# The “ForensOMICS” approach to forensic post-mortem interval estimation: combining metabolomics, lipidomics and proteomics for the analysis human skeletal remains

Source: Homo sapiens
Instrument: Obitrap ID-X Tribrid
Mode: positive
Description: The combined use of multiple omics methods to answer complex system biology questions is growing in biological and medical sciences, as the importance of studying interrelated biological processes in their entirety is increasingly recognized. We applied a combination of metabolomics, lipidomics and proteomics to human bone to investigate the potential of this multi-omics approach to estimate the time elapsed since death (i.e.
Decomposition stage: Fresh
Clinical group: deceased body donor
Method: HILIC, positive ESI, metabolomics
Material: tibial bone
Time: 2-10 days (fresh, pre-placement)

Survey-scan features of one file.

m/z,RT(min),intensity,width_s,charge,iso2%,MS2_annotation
401.2610,2.66,6.8e5,4,2,-,
784.4870,2.66,5.3e5,2,1,-,
594.1439,2.66,4.8e5,3,1,71,
481.2606,2.66,4.5e5,2,1,-,
301.2838,2.68,1.6e7,3,1,2,
130.1585,2.68,5.1e6,2,1,-,
445.2870,2.68,8.4e5,4,2,-,
423.2741,2.68,7.0e5,4,2,-,
173.0778,2.69,1.7e6,4,1,-,
188.2002,2.69,1.4e6,3,1,-,C11H26NO+
489.3128,2.69,1.1e6,3,2,-,
467.2998,2.69,1.1e6,3,2,-,
511.3255,2.69,1.0e6,5,1,-,
132.1014,2.69,8.6e5,4,-,-,
115.0497,2.69,7.3e5,3,-,-,
264.1309,2.69,7.1e5,3,-,-,
240.2313,2.69,6.9e5,3,1,-,C15H30NO+
197.1277,2.69,6.3e5,3,-,-,
225.1225,2.69,5.5e5,3,-,-,
151.0959,2.70,1.7e6,4,1,-,
271.2733,2.70,4.4e5,3,1,-,
511.8272,2.72,4.9e5,5,2,-,
533.3385,2.73,1.1e6,5,2,-,
246.1115,2.73,4.3e5,4,1,-,C14H16NO3+
577.3647,2.74,1.5e6,3,2,-,
555.3514,2.74,1.4e6,3,2,-,
123.0548,2.75,2.7e6,3,1,-,Nicotinamide; C6H6N2O [M+H]+
599.3777,2.75,1.9e6,4,2,-,
621.3907,2.77,1.8e6,6,2,-,
273.2526,2.77,8.6e5,3,1,-,C15H33N2O2+
166.0856,2.77,5.6e5,4,-,-,C9H12NO2+
257.1486,2.77,4.8e5,5,-,-,C12H21N2O4+
220.0959,2.77,4.5e5,3,1,-,C12H14NO3+
427.3882,2.80,2.0e6,4,1,-,
227.1745,2.81,8.9e5,4,1,-,C12H23N2O2+
206.1379,2.82,9.4e6,4,1,1,Dexpanthenol; C9H19NO4 [M+H]+
687.4297,2.82,3.3e6,3,2,-,
665.4170,2.82,2.8e6,4,2,-,
643.4037,2.82,2.2e6,5,2,-,
464.2981,2.82,8.8e5,4,3,-,
121.0392,2.83,2.1e7,4,1,-,C6H5N2O+
139.0497,2.83,9.0e6,4,1,-,C6H7N2O2+
709.4430,2.83,3.4e6,5,2,-,
493.6489,2.83,2.1e6,5,3,-,
478.9735,2.83,1.7e6,4,3,-,
732.4590,2.83,9.6e5,5,-,-,
731.4562,2.86,2.4e6,5,2,-,
508.3240,2.86,2.3e6,5,3,-,
753.4691,2.86,2.1e6,5,2,-,
494.3178,2.86,7.0e5,5,-,-,
228.1334,2.86,6.0e5,5,1,-,C10H18N3O3+
244.1898,2.86,5.2e5,5,1,-,C13H26NO3+
522.9995,2.87,2.1e6,5,3,-,
775.4823,2.88,1.9e6,5,2,-,
537.6748,2.89,1.8e6,6,3,-,
797.4950,2.89,1.6e6,5,2,-,
552.3501,2.89,1.5e6,7,3,-,
819.5082,2.89,1.2e6,4,2,-,
174.1118,2.89,6.5e5,5,1,-,C8H16NO3+
399.3573,2.91,3.3e6,4,1,4,
567.0253,2.91,1.4e6,6,3,-,
231.0967,2.91,1.3e6,4,1,-,C9H15N2O5+
253.0786,2.91,1.2e6,5,-,-,
130.1585,2.94,4.2e6,4,1,-,
581.7006,2.94,1.4e6,5,3,-,
596.3759,2.94,1.2e6,6,3,-,
611.0511,2.94,9.5e5,4,3,-,
841.5207,2.94,8.1e5,6,2,-,
625.7265,2.94,7.8e5,5,3,-,
863.5338,2.94,7.5e5,6,2,-,
220.1171,2.94,7.0e5,3,1,-,pantothenic acid; C9H17NO5 [M+H]+
155.0809,2.94,6.8e5,4,-,-,C7H11N2O2+
907.5597,2.94,4.9e5,5,2,-,
885.5467,2.95,7.1e5,5,2,-,
362.2528,2.95,4.2e5,5,1,-,C18H36NO6+
640.4022,2.98,4.5e5,6,3,-,
225.1225,3.00,6.8e5,4,1,-,C11H17N2O3+
242.1490,3.00,5.7e5,4,1,-,C11H20N3O3+
197.1277,3.00,5.3e5,4,-,-,
245.2214,3.01,2.1e6,4,1,-,C13H29N2O2+
145.0966,3.03,8.6e6,4,1,-,
127.0861,3.03,1.3e6,4,1,-,
103.0862,3.03,1.0e6,4,1,-,
167.0785,3.03,5.6e5,3,-,-,C6H12N2NaO2+
170.0918,3.04,6.4e5,4,1,-,C7H12N3O2+
371.3262,3.06,5.9e6,5,1,3,C21H43N2O3+
268.2625,3.06,4.1e5,5,1,-,C17H34NO+
154.0969,3.09,1.1e6,3,-,-,C7H12N3O+
325.1858,3.09,6.9e5,4,1,-,C15H25N4O4+
340.2586,3.09,6.8e5,4,1,-,
211.1069,3.09,6.7e5,4,-,-,
270.1438,3.09,5.3e5,5,1,-,C12H20N3O4+
230.1742,3.09,4.5e5,5,-,-,C12H24NO3+
313.1852,3.09,4.1e5,9,-,-,C14H25N4O4+
127.1225,3.10,6.5e5,4,-,-,
485.2590,3.11,7.8e5,4,1,-,
507.2405,3.11,4.9e5,3,1,-,
243.1330,3.12,1.7e6,6,1,-,C11H19N2O4+
490.2844,3.12,1.2e6,5,1,-,
534.3100,3.12,9.2e5,5,1,-,
